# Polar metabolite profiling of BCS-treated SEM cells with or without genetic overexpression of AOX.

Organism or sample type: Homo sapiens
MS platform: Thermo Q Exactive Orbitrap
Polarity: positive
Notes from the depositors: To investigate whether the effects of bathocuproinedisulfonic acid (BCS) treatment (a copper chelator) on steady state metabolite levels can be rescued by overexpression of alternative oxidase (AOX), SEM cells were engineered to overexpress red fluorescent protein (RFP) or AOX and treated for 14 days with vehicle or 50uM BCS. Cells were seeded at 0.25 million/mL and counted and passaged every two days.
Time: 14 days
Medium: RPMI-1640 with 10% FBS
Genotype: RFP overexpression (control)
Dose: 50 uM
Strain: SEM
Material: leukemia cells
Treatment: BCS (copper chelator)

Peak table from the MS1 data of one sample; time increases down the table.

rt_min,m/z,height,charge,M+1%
8.26,172.096,8.2e4,-,-
8.28,106.086,5.3e5,-,-
8.28,292.114,4.0e5,-,-
8.28,186.076,4.0e5,-,-
8.28,255.118,3.6e5,-,-
8.28,569.059,3.0e5,-,-
8.28,194.084,2.3e5,-,-
8.28,262.999,2.3e5,-,-
8.28,298.092,2.3e5,-,-
8.28,291.020,2.1e5,-,-
8.28,413.060,2.0e5,-,-
8.28,354.082,1.8e5,-,-
8.28,438.098,1.8e5,-,-
8.28,641.005,1.7e5,-,-
8.28,250.050,1.6e5,-,-
8.28,118.050,1.5e5,-,-
8.28,274.066,1.5e5,-,-
8.28,178.034,1.4e5,-,-
8.28,140.070,1.4e5,-,-
8.28,515.088,1.2e5,-,-
8.28,532.065,1.2e5,-,-
8.28,206.066,1.1e5,-,-
8.28,350.119,1.1e5,-,-
8.28,174.030,1.1e5,-,-
8.28,85.028,1.1e5,-,-
8.28,153.090,1.1e5,-,-
8.28,240.142,9.5e4,-,-
8.28,305.109,9.4e4,-,-
8.28,190.071,9.0e4,-,-
8.28,718.051,8.9e4,-,-
8.28,139.075,8.6e4,-,-
8.28,550.061,8.1e4,-,-
8.28,160.060,8.1e4,-,-
8.28,362.967,8.0e4,-,-
8.28,167.033,7.6e4,-,-
8.28,276.002,7.6e4,-,-
8.28,510.046,5.9e4,-,-
8.28,163.071,5.8e4,-,-
8.31,202.034,5.2e5,-,-
8.31,305.000,5.2e5,-,-
